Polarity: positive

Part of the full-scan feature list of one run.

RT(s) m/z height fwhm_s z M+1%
388 183.928 1.0e1 17 - -
388 445.769 7.2e0 7 - -
389 161.977 7.1e0 18 - -
389 189.928 6.1e0 8 - -
391 156.976 1.5e1 6 - -
392 149.032 6.1e0 10 - -
393 116.968 1.3e1 9 - -
393 111.521 7.7e0 11 - -
393 171.150 7.1e0 8 - -
394 153.961 1.3e1 8 - -
394 415.154 1.2e1 10 - -
394 127.969 7.1e0 10 - -
394 380.845 5.1e0 8 - -
395 301.861 1.0e1 8 - -
395 829.324 8.1e0 9 - -
396 181.931 1.6e1 14 - -
396 124.963 1.4e1 6 - -
396 108.519 1.3e1 22 - -
396 147.954 1.2e1 7 - -
396 112.520 7.1e0 10 - -
397 158.014 1.3e1 11 - -
398 118.964 1.4e1 13 - -
398 103.965 9.1e0 14 - -
398 245.885 8.1e0 22 - -
399 119.964 1.6e1 15 - -
399 522.243 1.2e1 9 - -
399 128.034 8.6e0 16 - -
400 178.993 1.6e1 12 - -
400 101.102 4.1e0 13 - -
401 130.970 1.8e1 18 - -
401 158.003 1.4e1 6 - -
401 185.996 1.3e1 12 - -
401 126.970 1.2e1 17 - -
401 111.523 6.1e0 9 - -
402 112.962 1.4e1 8 - -
403 102.508 1.5e1 32 - -
403 442.783 6.8e0 9 - -
404 297.096 1.6e1 11 - -
404 184.933 1.4e1 9 - -
404 128.038 9.1e0 8 - -
405 202.429 5.1e0 10 - -
406 102.012 8.1e0 20 - -
406 223.991 7.1e0 7 - -
406 163.972 5.1e0 9 - -
407 100.172 7.1e0 6 - -
408 147.956 1.5e1 12 - -
409 109.516 5.1e0 15 - -
410 189.928 7.1e0 9 - -
411 187.933 1.8e1 12 - -
411 124.960 1.3e1 11 - -
411 100.470 6.5e0 12 - -
411 252.861 6.1e0 5 - -
411 100.925 4.1e0 9 - -
411 151.988 3.0e0 11 - -
412 243.890 1.7e1 24 - -
412 267.905 1.6e1 21 - -
413 184.928 1.4e1 14 - -
413 108.519 1.3e1 17 - -
413 181.927 9.2e0 11 - -
413 195.998 7.7e0 8 - -
413 159.968 7.1e0 10 - -
414 130.973 1.5e1 9 - -
415 179.997 7.1e0 8 - -
416 102.969 8.1e0 9 - -
416 100.404 3.0e0 10 - -
417 153.130 7.1e0 5 - -
417 100.290 6.1e0 8 - -
418 119.963 1.7e1 26 - -
418 211.438 8.8e0 7 - -
419 112.021 1.2e1 12 - -
419 250.871 1.0e1 5 - -
419 313.919 6.1e0 5 - -
420 109.971 1.5e1 61 - -
420 291.901 1.3e1 31 - -
421 223.998 9.1e0 11 - -
421 100.446 7.7e0 15 - -
422 153.965 1.3e1 8 - -
422 185.991 1.1e1 11 - -
424 291.895 7.3e0 10 - -
425 260.888 1.0e1 8 - -
426 149.939 1.1e1 10 - -
427 252.866 8.8e0 6 - -
429 261.861 6.1e0 10 - -
431 295.899 1.2e1 9 - -
431 159.970 1.2e1 6 - -
431 245.893 1.1e1 13 - -
431 103.964 7.1e0 18 - -
432 110.979 7.5e0 11 - -
433 128.958 1.6e1 12 - -
434 128.036 7.9e0 9 - -
434 101.061 6.1e0 8 - -
434 113.017 4.1e0 9 - -
436 114.957 1.8e1 7 - -
436 223.068 5.1e0 6 - -
438 102.510 1.6e1 5 - -
439 130.969 1.3e1 9 - -
439 108.518 1.1e1 18 - -
439 116.975 1.1e1 8 - -
439 223.998 9.1e0 5 - -
439 155.972 7.1e0 13 - -
439 101.081 5.1e0 9 - -
440 126.971 1.8e1 9 - -
440 185.932 1.7e1 10 - -
440 435.130 1.3e1 7 - -
440 266.903 8.1e0 16 - -
440 270.874 6.1e0 8 - -
440 102.952 5.1e0 6 - -
441 226.185 1.6e1 9 - -
441 149.941 1.0e1 9 - -
441 127.973 5.1e0 10 - -
442 146.965 7.8e0 7 - -
443 103.967 1.0e1 8 - -
443 101.169 5.1e0 11 - -
444 147.949 1.7e1 5 - -
444 111.971 8.1e0 9 - -
445 127.040 8.1e0 7 - -
446 158.011 1.3e1 24 - -
446 196.002 8.1e0 15 - -
447 128.959 1.4e1 5 - -
447 124.964 1.4e1 29 - -
448 211.439 1.0e1 6 - -
448 293.888 1.0e1 14 - -
448 163.966 9.1e0 8 - -
449 306.890 1.1e1 15 - -
449 286.860 7.1e0 6 - -
450 128.032 7.7e0 20 - -
450 100.156 5.1e0 7 - -
451 113.015 6.1e0 6 - -
452 243.893 1.7e1 8 - -
452 439.795 4.2e0 7 - -
453 184.932 1.5e1 13 - -
453 302.868 1.0e1 10 - -
454 116.963 1.5e1 12 - -
455 297.090 1.6e1 20 1 31
455 391.293 1.3e1 7 - -
455 211.435 1.1e1 11 - -
456 130.971 1.7e1 12 - -
456 245.890 1.1e1 8 - -
457 185.993 1.5e1 4 - -
457 161.975 1.1e1 23 - -
457 159.970 1.0e1 11 - -
457 149.030 5.1e0 11 - -
458 155.977 8.1e0 17 - -
458 109.023 4.1e0 9 - -
459 300.862 1.2e1 5 - -
460 181.934 1.7e1 4 - -
460 223.069 7.1e0 6 - -
460 202.427 6.1e0 7 - -
461 142.996 1.8e1 10 - -
461 183.927 9.1e0 8 - -
461 223.998 9.1e0 13 - -
461 155.013 7.1e0 7 - -
463 126.971 1.2e1 32 - -
463 111.972 8.1e0 10 - -
463 146.960 6.7e0 10 - -
464 119.963 1.8e1 5 - -
464 250.871 9.1e0 10 - -
465 184.936 1.5e1 7 - -
465 110.970 1.0e1 9 - -
465 118.963 8.1e0 6 - -
466 109.973 1.4e1 42 - -
466 108.518 1.2e1 37 - -
466 144.968 1.1e1 11 - -
467 489.729 5.1e0 9 - -
468 295.892 8.1e0 8 - -
468 204.962 3.0e0 6 - -
470 128.957 1.7e1 17 - -
470 153.132 1.0e1 12 - -
471 135.977 1.7e1 6 - -
472 330.858 7.2e0 7 - -
472 149.028 5.1e0 7 - -
473 124.962 1.3e1 14 - -
473 146.965 9.1e0 6 - -
474 135.973 1.6e1 4 - -
474 103.963 1.1e1 17 - -
474 189.937 9.1e0 11 - -
475 153.962 1.6e1 36 - -
476 185.927 1.7e1 11 - -
476 118.967 1.0e1 11 - -
476 202.931 4.1e0 7 - -
477 111.524 1.0e1 4 - -
477 101.070 7.1e0 8 - -
477 291.895 6.1e0 7 - -
477 102.015 5.4e0 11 - -
479 178.994 1.9e1 9 - -
479 313.913 1.0e1 8 - -
479 303.871 8.1e0 10 - -
481 100.962 1.8e1 6 - -
482 112.961 1.6e1 7 - -
482 293.887 1.1e1 9 - -
482 102.013 9.1e0 4 - -
482 101.079 5.1e0 8 - -
483 159.968 1.0e1 6 - -
484 185.933 1.7e1 13 - -
484 317.060 1.0e1 9 - -
484 298.868 1.0e1 18 - -
484 195.923 7.1e0 8 - -
484 102.096 4.1e0 9 - -
485 153.133 8.1e0 13 - -
486 184.937 1.4e1 7 - -
486 183.931 1.2e1 6 - -
486 111.525 1.2e1 10 - -
486 260.887 1.0e1 8 - -
486 112.520 9.8e0 7 - -
487 159.971 1.2e1 6 - -
487 189.936 1.0e1 7 - -
487 179.995 6.3e0 9 - -
488 223.991 1.3e1 9 - -
488 335.826 4.1e0 7 - -
489 153.959 9.8e0 6 - -
489 411.000 8.0e0 8 - -
490 313.915 1.3e1 6 - -
491 103.967 7.1e0 6 - -
491 149.990 5.1e0 11 - -
492 116.965 1.0e1 11 - -
492 357.792 4.1e0 4 - -
493 250.869 1.2e1 21 - -
493 109.518 6.1e0 10 - -
493 174.966 5.1e0 9 - -
494 119.959 1.5e1 17 - -
494 391.297 1.1e1 9 - -
495 158.008 1.5e1 10 - -
495 144.998 7.1e0 17 - -
496 144.967 1.4e1 6 - -
496 109.970 1.2e1 21 - -
498 100.934 6.1e0 9 - -
499 128.036 8.1e0 17 - -
500 111.976 7.9e0 9 - -
501 110.981 1.1e1 13 - -
501 297.085 9.1e0 7 - -
501 112.518 7.1e0 10 - -
501 202.427 5.1e0 6 - -
502 124.965 1.4e1 13 - -
502 244.898 1.1e1 6 - -
502 100.211 4.1e0 7 - -
504 267.908 1.7e1 11 - -
504 181.129 1.7e1 7 - -
504 439.777 8.1e0 7 - -
504 296.884 4.9e0 10 - -
505 146.963 9.8e0 15 - -
505 179.078 8.1e0 8 - -
506 128.955 1.8e1 8 - -
506 156.997 7.6e0 7 - -
506 121.960 5.1e0 7 - -
507 116.969 1.1e1 10 - -
507 211.939 7.1e0 9 - -
507 441.768 7.1e0 6 - -
508 100.960 1.9e1 8 - -
509 302.867 1.1e1 7 - -
509 267.903 1.0e1 5 - -
509 258.891 8.3e0 8 - -
509 284.921 8.1e0 11 - -
509 155.007 5.1e0 12 - -
510 119.961 1.9e1 4 - -
510 118.968 1.5e1 9 - -
510 241.888 1.4e1 10 - -
510 443.770 5.1e0 12 - -
511 181.930 1.8e1 29 - -
511 124.961 1.3e1 40 - -
511 288.851 5.1e0 4 - -
511 100.363 4.6e0 20 - -
512 102.015 7.1e0 6 - -
512 111.971 6.1e0 5 - -
513 126.970 1.5e1 7 - -
513 297.090 1.4e1 18 - -
513 281.059 7.7e0 12 - -
513 185.995 6.1e0 7 - -
514 153.961 1.5e1 9 - -
514 391.294 1.5e1 33 - -
514 149.027 4.1e0 6 - -
515 158.007 1.1e1 17 - -
515 155.973 9.1e0 26 - -
516 301.867 6.1e0 8 - -
517 297.096 9.1e0 7 - -
518 245.892 1.1e1 7 - -
518 298.870 1.1e1 13 - -
518 408.774 3.0e0 9 - -
519 108.522 1.0e1 12 - -
520 144.977 9.1e0 10 - -
521 116.976 1.1e1 11 - -
521 179.992 4.0e0 13 - -
522 189.932 1.5e1 6 - -
522 202.430 7.1e0 7 - -
522 226.883 5.1e0 9 - -
522 121.961 5.1e0 7 - -
523 109.971 1.5e1 10 - -
523 223.995 7.1e0 8 - -
524 119.962 1.9e1 36 - -
524 179.001 1.6e1 14 - -
524 102.011 7.1e0 11 - -
524 109.517 6.1e0 13 - -
525 161.977 1.0e1 7 - -
525 179.077 5.1e0 10 - -
526 112.964 1.8e1 8 - -
526 186.928 1.0e1 7 - -
527 111.524 1.6e1 11 - -
527 109.974 1.4e1 8 - -
527 142.962 1.1e1 9 - -
527 195.998 4.1e0 9 - -
528 153.132 9.1e0 13 - -
528 102.954 7.1e0 8 - -
528 133.935 7.1e0 10 - -
529 103.964 9.1e0 8 - -
531 258.876 1.0e1 8 - -
532 141.988 1.4e1 12 - -
532 118.965 9.1e0 7 - -
532 223.068 6.1e0 10 - -
532 100.292 5.8e0 7 - -
534 124.966 1.4e1 8 - -
535 153.960 1.3e1 10 - -
535 266.892 1.1e1 4 - -
536 299.078 3.0e0 7 - -
538 109.970 1.0e1 5 - -
539 100.959 1.4e1 7 - -
539 102.092 1.1e1 18 - -
539 100.413 8.6e0 6 - -
539 106.079 8.1e0 9 - -
539 211.435 8.1e0 8 - -
540 159.973 9.1e0 6 - -
540 163.976 3.3e0 19 - -
541 369.179 1.8e1 5 - -
541 103.968 7.3e0 5 - -
542 431.820 3.0e0 8 - -
543 257.861 1.0e1 8 - -
543 188.983 9.1e0 6 - -
544 126.969 1.7e1 15 - -
544 112.962 1.7e1 18 - -
544 624.027 3.0e0 11 - -
545 223.060 1.5e1 7 - -
545 425.152 1.2e1 13 - -
545 223.997 1.0e1 9 - -
545 513.078 1.0e1 12 - -
545 106.073 7.1e0 10 - -
545 171.145 4.1e0 6 - -
546 102.510 1.7e1 12 - -
546 790.396 1.5e1 11 - -
546 149.935 1.3e1 11 - -
546 102.095 1.3e1 9 - -
547 100.964 1.7e1 8 - -
547 181.933 1.5e1 19 - -
547 183.934 9.1e0 9 - -
547 101.105 4.4e0 16 - -
547 108.912 4.2e0 6 - -
548 222.058 1.7e1 14 - -
548 486.122 1.7e1 10 - -
548 471.254 1.5e1 8 - -
548 124.966 1.2e1 6 - -
548 172.979 1.0e1 8 - -
548 149.991 9.1e0 7 - -
548 111.522 8.1e0 16 - -
548 128.035 7.6e0 11 - -
549 153.966 1.5e1 4 - -
549 147.077 1.0e1 5 - -
549 179.077 8.1e0 20 - -
550 241.893 1.1e1 7 - -
551 369.179 1.8e1 7 - -
551 118.963 8.1e0 10 - -
551 156.965 7.6e0 9 - -
551 149.025 5.1e0 8 - -
552 185.927 1.6e1 5 - -
553 108.522 1.0e1 9 - -
554 158.004 1.2e1 11 - -
555 159.972 7.1e0 11 - -
556 302.873 1.2e1 10 - -
556 102.963 1.0e1 8 - -
556 183.973 6.1e0 9 - -
557 110.980 1.6e1 17 - -
557 181.932 1.3e1 8 - -
558 109.974 1.1e1 17 - -
558 236.945 7.1e0 10 - -
558 146.961 4.1e0 7 - -
560 118.967 1.3e1 10 - -
560 116.979 8.0e0 8 - -
561 124.963 1.2e1 19 - -
561 211.436 1.0e1 7 - -
561 131.975 5.1e0 11 - -
562 267.903 1.6e1 14 - -
562 185.926 1.4e1 9 - -
562 144.968 8.1e0 10 - -
562 112.517 6.1e0 10 - -
563 130.969 1.4e1 11 - -
563 153.131 1.2e1 7 - -
563 161.977 5.2e0 9 - -
564 108.518 1.4e1 34 - -
564 254.865 8.1e0 11 - -
565 184.935 1.6e1 11 - -
565 391.295 1.1e1 23 - -
565 298.879 9.1e0 19 - -
566 126.969 1.3e1 11 - -
566 174.970 5.6e0 7 - -
566 223.069 5.1e0 11 - -
567 101.107 3.7e0 10 - -
568 128.035 9.1e0 17 - -
568 101.043 6.1e0 8 - -
568 259.898 4.1e0 4 - -
569 153.965 1.8e1 20 - -
569 112.961 1.5e1 17 - -
569 239.904 4.1e0 9 - -
570 153.134 8.1e0 12 - -
571 146.959 6.1e0 10 - -
